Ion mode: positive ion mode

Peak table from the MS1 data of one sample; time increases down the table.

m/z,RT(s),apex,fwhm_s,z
108.965,1071,2.8e1,5,-
117.937,1071,2.0e1,3,-
111.984,1071,7.4e1,3,-
301.873,1071,3.2e1,4,-
342.792,1072,2.5e1,5,-
253.895,1072,6.5e1,4,-
274.849,1072,6.0e1,4,-
429.722,1072,2.8e1,3,-
254.904,1073,8.2e1,3,-
353.817,1073,7.1e1,4,-
527.651,1073,1.4e1,3,-
239.880,1073,7.1e1,5,-
131.934,1073,6.2e1,6,-
293.842,1073,4.0e1,2,-
133.934,1073,3.6e1,5,-
131.932,1074,6.3e1,4,-
102.019,1074,2.5e1,11,-
124.957,1074,2.3e1,4,-
127.968,1074,2.1e1,8,-
359.782,1074,1.6e1,3,-
126.967,1074,4.1e1,10,-
163.989,1075,1.4e1,3,-
275.875,1075,5.9e1,3,-
420.756,1075,3.6e1,3,-
140.996,1075,2.3e1,3,-
139.975,1076,7.1e1,3,-
145.931,1076,4.6e1,13,-
156.966,1076,4.3e1,7,-
110.522,1076,3.2e1,11,-
187.958,1076,1.7e1,4,-
236.932,1076,1.5e1,2,-
169.979,1077,7.0e1,10,-
112.960,1077,5.7e1,6,-
142.963,1077,5.4e1,4,-
363.770,1077,3.1e1,4,-
109.022,1077,1.6e1,5,-
127.460,1077,1.3e1,6,-
152.999,1077,1.7e1,3,-
408.767,1078,4.4e1,9,-
144.981,1078,3.4e1,5,-
171.993,1078,6.3e1,16,-
350.846,1079,2.3e1,5,-
415.718,1079,2.1e1,3,-
143.045,1079,1.6e1,9,-
338.823,1079,4.0e1,11,-
146.979,1079,3.1e1,7,-
210.919,1079,3.1e1,8,-
180.986,1079,2.0e1,9,-
165.980,1079,1.4e1,4,-
147.969,1080,5.7e1,16,-
185.913,1080,2.6e1,8,-
165.443,1080,2.5e1,3,-
200.985,1080,1.4e1,3,-
225.887,1080,1.4e1,4,-
171.990,1080,7.4e1,13,-
193.918,1080,7.1e1,3,1
185.958,1080,3.8e1,9,-
125.472,1080,1.7e1,7,-
206.425,1080,1.5e1,5,-
103.962,1080,1.3e1,6,-
159.966,1081,6.9e1,29,-
363.774,1081,2.6e1,3,-
350.841,1081,2.5e1,4,-
183.984,1081,1.5e1,6,-
193.917,1081,7.9e1,14,1
410.745,1081,2.6e1,3,-
309.828,1081,2.2e1,11,-
334.851,1082,4.8e1,4,1
223.904,1082,2.4e1,8,-
234.939,1082,8.2e1,11,-
287.875,1082,5.9e1,9,-
414.722,1082,4.6e1,11,-
149.951,1082,3.1e1,5,-
386.812,1082,1.9e1,5,-
112.961,1083,5.1e1,4,-
363.768,1083,2.4e1,4,-
131.975,1083,2.1e1,5,-
143.965,1083,3.8e1,6,-
125.474,1083,1.6e1,4,-
133.972,1084,2.3e1,11,-
146.978,1084,2.0e1,4,-
408.757,1085,3.6e1,8,-
410.750,1085,2.9e1,6,-
134.477,1085,1.5e1,8,-
287.879,1085,7.3e1,13,-
259.875,1085,3.4e1,9,-
455.719,1085,1.8e1,6,-
111.024,1086,4.1e1,13,-
156.966,1086,3.3e1,9,-
112.019,1086,2.2e1,10,-
338.830,1087,3.6e1,6,-
408.770,1087,3.6e1,4,-
100.510,1087,1.6e1,7,-
293.834,1088,4.2e1,6,-
165.447,1088,3.5e1,14,-
140.954,1088,2.3e1,11,-
110.526,1089,1.4e1,3,-
114.971,1089,6.2e1,3,-
115.974,1089,3.7e1,5,-
149.956,1089,2.4e1,4,-
